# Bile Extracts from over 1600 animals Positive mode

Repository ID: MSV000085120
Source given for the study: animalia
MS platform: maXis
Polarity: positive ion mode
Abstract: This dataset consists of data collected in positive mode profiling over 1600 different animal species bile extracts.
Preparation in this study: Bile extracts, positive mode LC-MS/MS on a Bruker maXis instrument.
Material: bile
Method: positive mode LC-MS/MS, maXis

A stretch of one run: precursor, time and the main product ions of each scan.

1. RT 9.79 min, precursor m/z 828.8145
{"ions": {"146.981": 109, "158.961": 100, "200.954": 118, "216.922": 429, "218.922": 165, "226.902": 77, "226.951": 999, "244.981": 102, "270.977": 310, "284.984": 78, "294.931": 93, "298.038": 74, "314.998": 85, "352.862": 68, "352.906": 276, "354.897": 62, "362.936": 120, "420.882": 161, "430.917": 83, "437.190": 103, "488.878": 62, "808.592": 76}}

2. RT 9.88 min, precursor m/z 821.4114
{"ions": {"157.082": 44, "158.960": 82, "162.041": 36, "200.951": 101, "216.919": 135, "218.923": 56, "226.953": 346, "227.949": 38, "244.979": 46, "270.978": 46, "298.039": 36, "352.908": 43, "354.897": 38, "362.925": 45, "685.282": 36, "685.436": 999, "686.302": 53, "686.438": 420, "687.442": 104, "688.402": 40, "688.451": 46, "726.473": 42}}

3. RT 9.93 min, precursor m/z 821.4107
{"ions": {"134.996": 78, "158.947": 68, "158.966": 146, "184.982": 61, "200.946": 218, "216.919": 234, "226.948": 380, "244.979": 61, "270.981": 79, "283.274": 56, "284.983": 62, "310.926": 95, "344.871": 81, "352.890": 60, "397.885": 55, "420.868": 68, "430.903": 61, "685.346": 184, "685.431": 999, "686.443": 406, "687.393": 121, "687.432": 85}}

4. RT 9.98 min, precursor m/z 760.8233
{"ions": {"134.996": 32, "158.961": 42, "184.073": 999, "185.067": 32, "216.923": 126, "218.917": 37, "226.948": 287, "270.978": 40, "352.895": 76, "420.875": 36}}

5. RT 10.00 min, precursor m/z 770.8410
{"ions": {"158.963": 121, "226.951": 999, "260.946": 34, "270.981": 38, "294.941": 117, "362.920": 97, "413.254": 33, "430.912": 57}}

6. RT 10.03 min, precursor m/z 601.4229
{"ions": {"135.002": 47, "147.115": 73, "158.965": 51, "161.133": 74, "200.949": 100, "215.179": 45, "226.951": 59, "233.075": 999, "234.083": 79, "270.977": 43, "369.358": 41, "370.320": 35, "601.418": 121}}

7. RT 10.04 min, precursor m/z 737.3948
{"ions": {"135.000": 97, "135.116": 76, "147.115": 82, "158.964": 128, "184.073": 72, "200.956": 168, "216.928": 134, "226.952": 602, "233.023": 77, "233.075": 999, "234.078": 152, "244.983": 85, "260.947": 74, "270.978": 232, "329.014": 72, "369.350": 86, "370.355": 119, "601.420": 755, "602.419": 312, "603.431": 72, "672.647": 76, "735.557": 98}}

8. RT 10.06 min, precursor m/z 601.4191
{"ions": {"111.112": 32, "134.979": 32, "135.001": 110, "147.112": 66, "158.935": 54, "158.966": 92, "160.112": 36, "161.128": 64, "200.946": 179, "201.161": 40, "226.949": 126, "233.021": 54, "233.075": 999, "234.073": 172, "235.080": 58, "259.968": 35, "262.936": 33, "369.316": 42, "369.356": 87, "601.418": 163}}

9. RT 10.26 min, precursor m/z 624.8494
{"ions": {"135.004": 75, "158.963": 266, "200.949": 125, "216.921": 373, "218.920": 88, "226.951": 474, "227.957": 55, "270.952": 97, "284.909": 61, "289.944": 54, "311.278": 122, "312.300": 59, "329.937": 53, "331.946": 95, "393.932": 62, "393.971": 104, "415.974": 62, "475.996": 79, "477.992": 140, "540.005": 310, "622.026": 999, "623.034": 285}}

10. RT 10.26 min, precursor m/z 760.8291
{"ions": {"158.966": 62, "184.015": 36, "184.075": 999, "185.075": 76, "200.953": 51, "216.924": 103, "218.917": 47, "226.951": 495, "270.986": 89, "284.905": 75, "284.985": 54, "352.884": 61, "362.923": 42}}

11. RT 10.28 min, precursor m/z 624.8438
{"ions": {"135.000": 91, "158.964": 256, "176.064": 50, "200.954": 103, "216.923": 321, "217.079": 48, "218.913": 126, "226.949": 373, "269.934": 68, "270.972": 101, "285.002": 53, "289.928": 80, "294.934": 63, "311.297": 139, "351.960": 51, "455.993": 103, "475.991": 56, "477.984": 60, "540.008": 129, "621.915": 103, "622.027": 999, "623.029": 155}}

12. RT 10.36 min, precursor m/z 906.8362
{"ions": {"135.000": 72, "158.961": 167, "216.920": 65, "226.884": 48, "226.952": 999, "227.958": 46, "294.937": 152, "315.007": 55, "327.225": 41, "362.923": 368, "364.921": 39, "396.882": 31, "430.878": 90, "430.915": 176, "432.962": 33, "498.893": 80, "507.002": 31, "702.494": 38, "721.487": 35}}

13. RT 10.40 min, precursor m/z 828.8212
{"ions": {"134.996": 103, "146.982": 93, "158.962": 254, "180.017": 56, "200.954": 215, "216.920": 355, "218.910": 109, "226.951": 999, "268.944": 55, "270.977": 158, "271.980": 66, "284.991": 59, "294.929": 193, "352.879": 74, "354.047": 72, "362.911": 101, "362.927": 119, "420.880": 176, "430.895": 54, "437.196": 77, "464.911": 52, "465.181": 52}}

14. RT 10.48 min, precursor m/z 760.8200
{"ions": {"158.963": 45, "184.072": 999, "185.078": 75, "200.956": 44, "216.884": 35, "216.923": 158, "218.911": 48, "226.920": 45, "226.951": 279, "270.972": 67, "352.894": 62, "362.927": 40, "404.915": 41, "420.891": 30}}

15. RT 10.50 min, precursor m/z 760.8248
{"ions": {"135.005": 46, "158.964": 72, "184.073": 999, "185.072": 43, "200.945": 47, "216.925": 162, "218.918": 87, "226.952": 281, "270.972": 59, "336.929": 42, "352.902": 57}}

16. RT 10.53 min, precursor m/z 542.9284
{"ions": {"134.967": 61, "135.003": 999, "136.003": 77, "200.949": 480, "202.987": 63, "213.010": 56, "226.947": 104, "234.985": 63, "256.261": 120, "268.108": 63, "270.981": 165, "284.299": 105, "311.298": 58, "377.118": 54}}

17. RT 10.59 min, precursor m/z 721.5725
{"ions": {"135.004": 164, "158.960": 162, "175.036": 50, "200.949": 84, "216.918": 91, "226.951": 374, "243.937": 108, "244.921": 47, "244.947": 62, "244.978": 170, "270.973": 70, "312.924": 47, "314.997": 60, "336.936": 55, "351.179": 57, "351.212": 110, "353.162": 44, "353.224": 999, "354.227": 95, "587.575": 42, "719.565": 93, "721.573": 484}}

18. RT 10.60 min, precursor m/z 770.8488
{"ions": {"158.963": 132, "216.916": 31, "226.950": 999, "228.957": 31, "294.940": 104, "298.026": 33, "362.924": 133, "430.908": 46}}

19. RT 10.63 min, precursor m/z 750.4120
{"ions": {"134.998": 61, "158.961": 71, "200.959": 40, "216.922": 36, "226.954": 121, "270.978": 132, "413.257": 59, "653.319": 31, "693.360": 52, "709.383": 999, "710.209": 32, "710.384": 473, "711.309": 120, "711.381": 539, "712.318": 41, "712.392": 174, "713.386": 47}}

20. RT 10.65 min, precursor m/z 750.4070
{"ions": {"135.002": 36, "158.963": 58, "200.955": 35, "216.922": 33, "226.951": 149, "270.979": 81, "413.279": 46, "693.345": 38, "709.234": 72, "709.379": 999, "710.245": 33, "710.389": 492, "711.381": 570, "712.384": 188, "750.413": 71}}

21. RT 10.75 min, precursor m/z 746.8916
{"ions": {"135.004": 325, "158.121": 59, "158.961": 130, "200.916": 108, "200.953": 833, "216.919": 70, "226.946": 349, "256.958": 74, "268.964": 111, "270.978": 995, "271.982": 86, "312.021": 67, "336.923": 222, "404.928": 53, "406.952": 135, "413.247": 97, "474.956": 73, "479.017": 51, "693.335": 48, "709.230": 53, "709.383": 999, "710.390": 94}}

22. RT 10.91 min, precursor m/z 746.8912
{"ions": {"135.002": 597, "158.966": 122, "184.078": 94, "200.905": 105, "200.953": 979, "226.908": 61, "226.948": 428, "270.978": 999, "271.979": 101, "272.926": 55, "336.881": 85, "336.927": 130, "404.921": 186, "406.935": 57, "406.962": 142, "413.267": 238, "472.884": 122, "474.940": 64, "660.741": 58, "709.392": 238, "710.376": 131}}

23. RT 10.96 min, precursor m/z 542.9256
{"ions": {"134.026": 49, "134.970": 75, "135.003": 999, "136.009": 52, "158.963": 95, "174.016": 48, "176.002": 47, "200.955": 358, "202.993": 115, "204.027": 53, "226.951": 135, "242.962": 51, "268.939": 72, "270.907": 48, "270.971": 118, "270.989": 143, "285.286": 47, "311.299": 81, "336.927": 67}}

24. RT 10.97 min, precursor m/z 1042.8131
{"ions": {"149.006": 54, "158.962": 143, "226.952": 999, "227.951": 83, "244.972": 55, "270.975": 155, "294.948": 106, "300.917": 54, "312.043": 62, "362.860": 61, "362.927": 537, "363.928": 75, "430.916": 599, "431.906": 61, "498.900": 253, "566.851": 69, "566.901": 171, "568.862": 56, "634.818": 101, "634.862": 82, "808.568": 104, "1023.557": 56}}

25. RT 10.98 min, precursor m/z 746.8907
{"ions": {"135.000": 621, "158.967": 215, "200.952": 730, "216.929": 59, "226.955": 252, "243.947": 67, "257.917": 58, "268.948": 111, "270.002": 98, "270.928": 115, "270.977": 999, "271.977": 133, "336.918": 207, "338.963": 75, "375.118": 47, "404.890": 53, "406.952": 77, "408.962": 67, "413.258": 130, "563.453": 50, "709.379": 167}}

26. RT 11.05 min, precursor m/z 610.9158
{"ions": {"135.000": 902, "136.004": 66, "200.908": 82, "200.953": 999, "202.963": 83, "202.988": 70, "226.948": 139, "268.973": 71, "270.977": 703, "273.148": 55, "283.265": 125, "336.927": 93, "378.920": 54, "609.326": 79, "609.365": 69}}

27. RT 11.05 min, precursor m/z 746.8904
{"ions": {"135.000": 395, "136.010": 57, "158.963": 134, "184.072": 99, "200.951": 367, "204.055": 65, "226.951": 310, "268.935": 78, "269.996": 69, "270.977": 999, "294.918": 52, "294.949": 60, "315.002": 57, "336.923": 153, "378.894": 67, "404.877": 61, "404.927": 55, "413.227": 59, "413.274": 58, "472.892": 69, "709.389": 107, "710.365": 71}}

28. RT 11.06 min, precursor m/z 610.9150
{"ions": {"132.994": 68, "135.001": 999, "158.964": 91, "163.000": 60, "200.951": 904, "201.956": 61, "202.981": 64, "226.955": 208, "250.255": 61, "252.869": 54, "264.247": 51, "268.941": 92, "270.977": 552, "271.980": 128, "282.287": 66, "283.273": 97, "320.193": 56, "336.928": 60, "476.196": 53}}

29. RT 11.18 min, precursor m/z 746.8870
{"ions": {"134.022": 61, "135.005": 433, "158.959": 243, "174.995": 54, "200.953": 531, "202.994": 59, "226.952": 414, "240.098": 54, "243.942": 63, "268.957": 53, "270.976": 999, "271.981": 194, "291.934": 65, "313.110": 67, "336.928": 155, "338.957": 130, "362.910": 56, "406.915": 59, "413.277": 149, "498.894": 106, "709.323": 55, "709.363": 121}}

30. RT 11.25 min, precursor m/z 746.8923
{"ions": {"134.973": 52, "135.002": 252, "158.961": 144, "162.048": 60, "200.908": 73, "200.954": 491, "226.951": 395, "268.951": 70, "269.005": 39, "269.998": 105, "270.975": 999, "271.973": 46, "271.998": 46, "272.035": 47, "311.281": 43, "336.927": 211, "338.943": 53, "362.928": 61, "404.884": 45, "413.251": 57, "678.953": 40, "709.395": 59}}
